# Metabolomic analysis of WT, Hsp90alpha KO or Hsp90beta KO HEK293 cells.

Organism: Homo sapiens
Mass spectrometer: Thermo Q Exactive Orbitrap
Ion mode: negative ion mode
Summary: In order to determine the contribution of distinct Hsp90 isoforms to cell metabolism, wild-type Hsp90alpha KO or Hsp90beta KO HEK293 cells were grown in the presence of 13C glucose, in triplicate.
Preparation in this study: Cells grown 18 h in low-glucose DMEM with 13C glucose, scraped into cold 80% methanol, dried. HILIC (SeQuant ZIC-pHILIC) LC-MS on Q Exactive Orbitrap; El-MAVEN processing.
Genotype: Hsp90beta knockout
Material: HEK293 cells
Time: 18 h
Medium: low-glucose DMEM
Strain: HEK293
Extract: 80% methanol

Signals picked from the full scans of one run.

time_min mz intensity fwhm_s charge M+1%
12.39 176.936 7.1e7 18 1 0
12.39 292.923 6.0e7 21 1 1
12.39 134.943 1.3e6 10 - -
12.39 158.925 1.1e6 16 - -
12.41 96.970 1.7e8 11 1 0
12.41 132.946 3.8e6 13 - -
12.41 488.877 1.8e6 37 - -
12.41 194.937 1.5e6 17 - -
12.41 156.991 1.0e6 18 - -
12.41 129.056 7.4e5 625 - -
12.41 216.928 6.7e5 52 - -
12.41 194.934 5.6e5 18 - -
12.41 174.947 4.8e5 32 - -
12.43 128.035 6.3e6 46 - -
12.43 176.928 6.1e5 13 - -
12.43 292.906 4.8e5 20 - -
12.43 287.995 4.3e5 15 - -
12.45 92.034 1.1e6 12 - -
12.45 112.040 7.5e5 21 1 6
12.45 190.018 7.1e5 17 - -
12.47 586.857 8.2e5 33 - -
12.47 322.044 5.1e5 16 1 19
12.47 194.958 4.4e5 36 - -
12.50 177.040 1.5e6 63 - -
12.50 194.956 9.7e5 14 - -
12.50 96.973 9.1e5 12 - -
12.50 684.840 4.2e5 32 - -
12.50 176.944 3.8e5 14 - -
12.54 78.959 6.1e6 16 - -
12.54 138.020 3.4e6 6 - -
12.54 92.034 9.8e5 5 - -
12.54 414.846 9.2e5 36 - -
12.58 96.970 1.0e8 15 - -
12.58 132.946 2.1e6 12 - -
12.58 259.022 5.6e5 20 - -
12.60 112.986 1.3e6 6 - -
12.60 92.034 1.1e6 9 - -
12.60 194.939 7.8e5 11 - -
12.60 87.009 6.8e5 82 - -
12.62 145.014 5.4e5 5 - -
12.64 89.024 3.0e6 38 - -
12.64 196.895 1.3e6 38 - -
12.64 512.822 1.2e6 37 1 7
12.68 130.087 8.7e5 16 - -
12.68 265.042 7.6e5 22 - -
12.68 363.019 4.5e5 22 - -
12.70 147.021 4.6e5 5 - -
12.72 116.072 5.8e5 291 - -
12.77 87.009 6.2e5 9 - -
12.79 241.060 3.9e5 24 1 11
12.83 96.970 3.6e7 19 - -
12.83 145.014 1.4e7 13 1 9
12.83 242.991 8.3e5 13 1 7
12.85 101.024 2.3e6 22 1 12
12.87 119.035 6.4e6 35 - -
12.87 510.860 5.1e5 32 - -
12.89 289.033 3.8e5 14 1 10
12.91 412.882 1.6e6 38 - -
12.94 314.905 1.2e6 48 - -
12.94 136.024 3.7e5 5 - -
12.94 480.982 3.6e5 17 1 18
12.96 87.009 6.2e5 9 1 6
12.98 184.002 1.5e6 15 1 6
12.98 112.986 1.3e6 37 - -
12.98 130.087 8.2e5 14 - -
12.98 281.978 6.0e5 14 1 7
13.04 138.020 3.5e6 27 - -
13.06 230.991 1.1e6 14 1 8
13.06 92.034 1.0e6 10 - -
13.08 133.014 6.9e7 15 1 8
13.08 136.024 1.6e6 14 1 5
13.11 168.991 1.5e6 14 1 4
13.11 266.968 5.4e5 13 - -
13.11 155.002 3.5e5 55 - -
13.13 130.087 8.1e5 5 - -
13.13 133.009 5.1e5 14 - -
13.17 75.009 6.7e5 16 - -
13.17 210.008 4.5e5 17 - -
13.19 115.004 3.4e6 16 1 8
13.19 92.034 9.5e5 22 - -
13.21 362.051 3.7e5 16 1 14
13.25 603.968 8.2e5 24 1 15
13.25 130.087 8.1e5 258 - -
13.25 252.491 8.1e5 15 1 12
13.25 295.994 7.0e5 16 2 27
13.25 312.464 5.4e5 17 2 23
13.25 294.485 4.1e5 14 - -
13.25 281.464 3.9e5 14 2 27
13.27 505.988 1.6e7 19 1 14
13.27 263.475 4.5e6 16 2 22
13.27 511.005 3.8e6 17 1 17
13.27 426.022 3.6e6 17 1 14
13.27 571.070 3.0e6 15 1 18
13.27 587.982 1.4e6 17 1 30
13.27 508.998 1.4e6 17 1 45
13.27 217.003 1.4e6 21 1 7
13.27 570.067 1.2e6 15 - -
13.27 265.984 1.0e6 17 2 26
13.27 265.043 8.7e5 15 - -
13.27 431.039 8.3e5 17 1 16
13.27 574.080 7.6e5 14 - -
13.27 568.060 6.2e5 15 1 46
13.27 575.084 5.0e5 15 - -
13.27 264.474 4.9e5 16 - -
13.27 264.981 4.2e5 16 2 48
13.27 592.999 3.8e5 16 1 30
13.29 293.486 2.7e6 17 2 26
13.29 576.087 2.0e6 15 1 10
13.29 565.050 1.2e6 15 1 24
13.29 112.986 1.1e6 5 - -
13.29 573.077 9.7e5 15 - -
13.29 134.047 7.7e5 25 1 8
13.29 75.009 6.0e5 5 - -
13.29 259.022 5.6e5 17 - -
13.29 567.057 3.7e5 15 - -
13.31 138.020 3.3e6 17 - -
13.41 112.986 1.2e6 9 - -
13.43 119.035 6.2e6 127 - -
13.46 96.970 8.3e6 8 - -
13.50 402.995 7.5e6 15 1 14
13.50 408.012 5.8e6 15 1 9
13.50 405.001 2.3e6 15 - -
13.50 406.005 1.9e6 15 1 43
13.50 500.972 9.0e5 15 1 18
13.56 92.035 9.0e5 82 - -
13.60 338.067 8.2e5 24 1 12
13.60 273.013 4.3e5 11 1 10
13.62 96.970 7.4e6 5 - -
13.62 175.036 2.3e6 13 1 10
13.62 132.030 8.0e5 15 1 8
13.64 138.020 3.3e6 20 - -
13.64 141.017 2.0e6 20 - -
13.75 402.011 2.0e6 15 1 10
13.75 407.028 6.2e5 15 1 7
13.77 305.069 8.6e6 15 2 25
13.77 246.062 1.4e6 15 1 15
13.77 306.067 6.0e5 13 2 21
13.79 611.150 7.0e6 16 1 25
13.83 709.131 9.1e5 18 - -
13.87 96.970 6.0e6 11 - -
13.92 187.996 2.6e6 17 - -
13.92 184.986 1.9e6 17 1 7
13.94 285.973 5.8e5 13 - -
13.96 282.963 4.0e5 14 1 9
14.00 138.020 3.4e6 18 - -
14.00 314.905 4.7e5 32 - -
14.02 96.970 5.7e6 12 - -
14.02 345.009 6.1e5 27 - -
14.04 489.076 3.9e5 13 1 20
14.07 141.017 2.1e6 18 - -
14.07 75.009 6.7e5 185 - -
14.07 492.087 5.0e5 14 1 14
14.09 401.060 6.3e6 14 1 13
14.09 112.986 1.2e6 42 - -
14.09 275.089 3.9e5 14 1 13
14.11 303.083 8.0e6 14 1 12
14.11 285.073 1.3e6 13 1 11
14.22 216.928 6.5e5 32 - -
14.24 261.073 2.9e6 12 1 11
14.24 205.035 5.5e5 14 1 9
14.26 168.981 2.0e6 13 - -
14.35 247.057 1.4e6 13 1 9
14.37 401.050 6.3e5 14 1 13
14.39 194.937 1.4e6 22 - -
14.41 138.020 3.3e6 24 - -
14.41 169.985 8.0e5 15 - -
14.43 89.024 2.5e6 31 - -
14.43 264.942 1.3e6 13 1 8
14.43 78.959 7.7e5 10 - -
14.43 166.975 6.6e5 14 1 8
14.43 176.926 3.6e5 13 - -
14.45 267.953 1.6e6 13 - -
14.45 442.017 8.5e5 18 1 15
14.45 447.034 5.3e5 19 1 18
14.47 194.928 1.0e7 11 - -
14.47 96.960 4.0e6 17 - -
14.47 177.040 1.5e6 42 - -
14.47 196.923 8.9e5 11 - -
14.47 281.972 5.4e5 19 2 28
14.49 251.962 5.6e5 18 2 27
14.49 254.470 5.2e5 17 2 17
14.52 482.961 3.8e6 18 1 14
14.52 402.995 9.1e5 17 1 14
14.52 408.012 7.2e5 18 1 10
14.52 284.481 5.0e5 17 2 20
14.54 487.978 2.9e6 19 1 10
14.54 484.968 1.2e6 18 - -
14.54 485.971 9.9e5 19 1 45
14.66 96.970 3.4e6 39 - -
14.75 481.977 1.3e6 19 1 12
14.75 281.480 5.5e5 18 2 25
14.75 486.994 4.1e5 19 - -
14.75 402.011 3.7e5 18 1 10
14.77 112.986 1.2e6 62 - -
14.77 87.009 6.9e5 268 1 7
14.79 177.040 1.6e6 82 - -
14.79 195.033 3.7e5 19 - -
14.84 191.020 3.4e7 21 1 11
14.84 273.010 4.3e5 17 1 16
14.86 111.009 8.4e5 29 1 16
